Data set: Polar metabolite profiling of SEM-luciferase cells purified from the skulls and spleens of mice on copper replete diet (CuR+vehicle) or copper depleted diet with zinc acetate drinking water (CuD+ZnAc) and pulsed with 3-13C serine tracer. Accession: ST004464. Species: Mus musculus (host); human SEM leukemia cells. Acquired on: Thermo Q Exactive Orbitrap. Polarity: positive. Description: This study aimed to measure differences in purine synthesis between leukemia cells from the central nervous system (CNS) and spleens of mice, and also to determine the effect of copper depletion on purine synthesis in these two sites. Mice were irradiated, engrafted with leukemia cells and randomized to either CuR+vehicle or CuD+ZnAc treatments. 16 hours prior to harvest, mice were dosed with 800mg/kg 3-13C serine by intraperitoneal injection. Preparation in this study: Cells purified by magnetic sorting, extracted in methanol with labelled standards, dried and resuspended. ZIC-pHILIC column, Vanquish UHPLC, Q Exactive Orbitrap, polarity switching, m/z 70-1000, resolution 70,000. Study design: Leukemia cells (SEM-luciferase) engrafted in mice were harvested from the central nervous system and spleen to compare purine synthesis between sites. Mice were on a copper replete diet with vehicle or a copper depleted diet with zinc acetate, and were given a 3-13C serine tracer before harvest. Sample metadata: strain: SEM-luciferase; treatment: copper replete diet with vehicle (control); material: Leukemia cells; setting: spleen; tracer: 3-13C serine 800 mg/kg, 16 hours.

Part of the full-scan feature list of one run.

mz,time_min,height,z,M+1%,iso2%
448.337,4.70,1.0e5,-,-,-
133.079,4.70,1.0e5,-,-,-
227.172,4.70,9.4e4,-,-,-
169.169,4.70,7.9e4,-,-,-
377.307,4.72,1.4e5,-,-,-
193.001,4.72,1.4e5,-,-,-
709.482,4.72,1.2e5,-,-,-
302.232,4.72,1.1e5,-,-,-
236.124,4.72,9.4e4,-,-,-
202.034,4.72,9.2e4,-,-,-
176.139,4.74,4.8e5,-,-,-
163.132,4.74,1.4e5,-,-,-
199.143,4.74,1.3e5,-,-,-
702.505,4.74,1.2e5,-,-,-
332.317,4.74,1.2e5,-,-,-
527.401,4.74,1.2e5,-,-,-
814.599,4.74,1.1e5,-,-,-
244.082,4.74,8.8e4,-,-,-
118.120,4.76,2.3e5,-,-,-
852.860,4.76,1.1e5,-,-,-
98.096,4.76,9.6e4,-,-,-
120.092,4.78,1.8e5,-,-,-
118.093,4.80,2.3e5,-,-,-
368.406,4.80,1.7e5,-,-,-
130.061,4.80,1.4e5,-,-,-
149.059,4.80,1.2e5,-,-,-
143.081,4.80,1.1e5,-,-,-
806.538,4.80,1.1e5,-,-,-
369.365,4.80,1.0e5,-,-,-
163.147,4.80,9.7e4,-,-,-
600.433,4.80,9.1e4,-,-,-
830.426,4.82,2.7e5,-,-,-
192.137,4.82,2.5e5,-,-,-
396.177,4.82,2.2e5,-,-,-
200.183,4.82,1.8e5,-,-,-
289.063,4.82,1.7e5,-,-,-
752.374,4.82,1.4e5,-,-,-
439.356,4.82,1.4e5,-,-,-
152.034,4.82,1.3e5,-,-,-
228.119,4.82,1.3e5,-,-,-
214.089,4.82,1.2e5,-,-,-
343.279,4.82,1.1e5,-,-,-
213.158,4.82,1.1e5,-,-,-
188.127,4.82,1.0e5,-,-,-
831.879,4.82,1.0e5,-,-,-
90.659,4.82,9.8e4,-,-,-
386.143,4.82,9.1e4,-,-,-
118.052,4.84,2.1e5,-,-,-
198.112,4.84,1.2e5,-,-,-
231.093,4.84,1.0e5,-,-,-
128.101,4.84,9.3e4,-,-,-
224.125,4.84,9.2e4,-,-,-
753.487,4.84,9.1e4,-,-,-
281.165,4.84,8.4e4,-,-,-
156.080,4.86,9.5e4,-,-,-
209.011,4.86,9.3e4,-,-,-
222.109,4.86,9.2e4,-,-,-
84.063,4.86,8.6e4,-,-,-
309.215,4.86,8.4e4,-,-,-
747.538,4.88,9.8e4,-,-,-
122.071,4.90,4.1e5,-,-,-
136.086,4.90,2.3e5,-,-,-
151.097,4.90,2.0e5,-,-,-
166.097,4.90,1.9e5,-,-,-
90.055,4.91,1.1e5,-,-,-
227.172,4.91,1.0e5,-,-,-
571.994,4.93,1.8e5,-,-,-
144.080,4.93,1.4e5,-,-,-
445.152,4.93,1.3e5,-,-,-
86.060,4.93,8.7e4,-,-,-
269.099,4.93,8.4e4,-,-,-
403.096,4.95,2.4e5,-,-,-
119.085,4.95,1.5e5,-,-,-
127.072,4.95,1.3e5,-,-,-
753.530,4.95,9.3e4,-,-,-
244.082,4.95,8.2e4,-,-,-
112.086,4.97,4.0e5,-,-,-
204.085,4.97,2.6e5,-,-,-
146.059,4.97,2.4e5,-,-,-
198.103,4.97,1.5e5,-,-,-
172.066,4.97,1.5e5,-,-,-
165.113,4.97,1.3e5,-,-,-
123.080,4.97,1.1e5,-,-,-
476.277,4.97,1.1e5,-,-,-
166.107,4.97,1.1e5,-,-,-
222.146,4.97,1.1e5,-,-,-
155.074,4.97,1.1e5,-,-,-
112.095,4.97,1.1e5,-,-,-
433.306,4.97,9.7e4,-,-,-
413.946,4.97,9.1e4,-,-,-
415.150,4.97,8.9e4,-,-,-
413.371,4.97,7.3e4,-,-,-
109.063,4.99,5.7e5,-,-,-
104.052,4.99,2.2e5,-,-,-
159.091,4.99,1.5e5,-,-,-
157.071,4.99,1.5e5,-,-,-
107.065,4.99,1.1e5,-,-,-
215.127,4.99,1.0e5,-,-,-
548.194,4.99,9.0e4,-,-,-
386.143,4.99,8.2e4,-,-,-
682.454,4.99,8.0e4,-,-,-
228.155,4.99,7.6e4,-,-,-
208.095,4.99,6.5e4,-,-,-
442.011,5.01,9.6e4,-,-,-
128.143,5.01,8.1e4,-,-,-
809.556,5.01,7.5e4,-,-,-
140.044,5.03,2.4e5,-,-,-
147.080,5.03,1.0e5,-,-,-
163.147,5.03,8.7e4,-,-,-
735.539,5.03,7.9e4,-,-,-
484.224,5.05,8.1e4,-,-,-
150.127,5.05,7.8e4,-,-,-
492.956,5.05,7.8e4,-,-,-
615.453,5.05,7.7e4,-,-,-
347.092,5.05,7.4e4,-,-,-
209.011,5.05,6.1e4,-,-,-
356.152,5.07,9.2e4,-,-,-
238.085,5.07,8.6e4,-,-,-
198.112,5.07,8.5e4,-,-,-
240.191,5.09,9.5e4,-,-,-
527.401,5.09,9.3e4,-,-,-
256.148,5.11,9.4e4,-,-,-
156.080,5.11,8.7e4,-,-,-
338.143,5.11,7.9e4,-,-,-
204.132,5.11,7.6e4,-,-,-
203.102,5.13,1.6e5,-,-,-
336.296,5.13,7.5e4,-,-,-
119.085,5.15,1.7e5,-,-,-
304.288,5.15,9.1e4,-,-,-
340.332,5.15,8.5e4,-,-,-
154.086,5.15,8.4e4,-,-,-
709.483,5.15,7.0e4,-,-,-
138.054,5.16,2.3e5,-,-,-
135.080,5.16,8.4e4,-,-,-
222.109,5.16,8.1e4,-,-,-
135.101,5.20,8.7e4,-,-,-
421.938,5.22,1.2e5,-,-,-
217.101,5.22,1.1e5,-,-,-
326.994,5.22,9.6e4,-,-,-
330.250,5.22,7.5e4,-,-,-
274.266,5.22,6.9e4,-,-,-
233.910,5.22,5.9e4,-,-,-
202.070,5.24,8.3e4,-,-,-
254.205,5.24,7.8e4,-,-,-
145.133,5.24,7.6e4,-,-,-
181.158,5.24,5.6e4,-,-,-
305.145,5.26,7.8e4,-,-,-
369.365,5.26,6.1e4,-,-,-
129.104,5.30,2.2e5,-,-,-
395.334,5.30,7.8e4,-,-,-
208.131,5.30,7.6e4,-,-,-
186.112,5.30,7.3e4,-,-,-
269.099,5.30,7.3e4,-,-,-
516.004,5.30,6.2e4,-,-,-
123.080,5.32,1.0e5,-,-,-
144.174,5.32,7.4e4,-,-,-
210.111,5.34,1.0e5,-,-,-
198.112,5.34,8.5e4,-,-,-
184.132,5.34,6.8e4,-,-,-
146.080,5.34,6.1e4,-,-,-
128.143,5.36,7.9e4,-,-,-
122.081,5.36,7.4e4,-,-,-
184.072,5.36,6.9e4,-,-,-
280.181,5.36,6.3e4,-,-,-
128.106,5.36,6.2e4,-,-,-
792.573,5.38,1.4e5,1,58,-
143.081,5.38,1.2e5,-,-,-
282.123,5.38,9.6e4,-,-,-
217.101,5.38,7.6e4,-,-,-
224.125,5.38,7.4e4,-,-,-
235.908,5.38,7.3e4,-,-,-
150.127,5.38,7.1e4,-,-,-
158.117,5.40,1.7e5,-,-,-
528.368,5.40,1.4e5,-,-,-
84.044,5.40,1.3e5,-,-,-
131.156,5.40,1.3e5,-,-,-
452.369,5.40,7.3e4,-,-,-
451.911,5.44,1.4e5,-,-,-
130.163,5.44,1.3e5,-,-,-
72.044,5.44,1.0e5,-,-,-
421.937,5.44,9.9e4,-,-,-
233.061,5.44,9.1e4,-,-,-
393.271,5.44,8.4e4,-,-,-
172.140,5.44,6.8e4,-,-,-
678.445,5.44,6.6e4,-,-,-
243.052,5.44,6.0e4,-,-,-
199.216,5.44,5.5e4,-,-,-
90.055,5.45,1.1e5,-,-,-
422.361,5.45,8.7e4,-,-,-
159.076,5.45,8.4e4,-,-,-
408.346,5.45,7.9e4,-,-,-
309.215,5.45,7.2e4,-,-,-
126.054,5.45,6.1e4,-,-,-
88.021,5.45,5.8e4,-,-,-
210.059,5.47,2.2e5,-,-,-
571.427,5.47,8.1e4,-,-,-
336.297,5.47,7.3e4,-,-,-
156.028,5.47,7.2e4,-,-,-
164.006,5.47,5.7e4,-,-,-
193.053,5.49,8.3e4,-,-,-
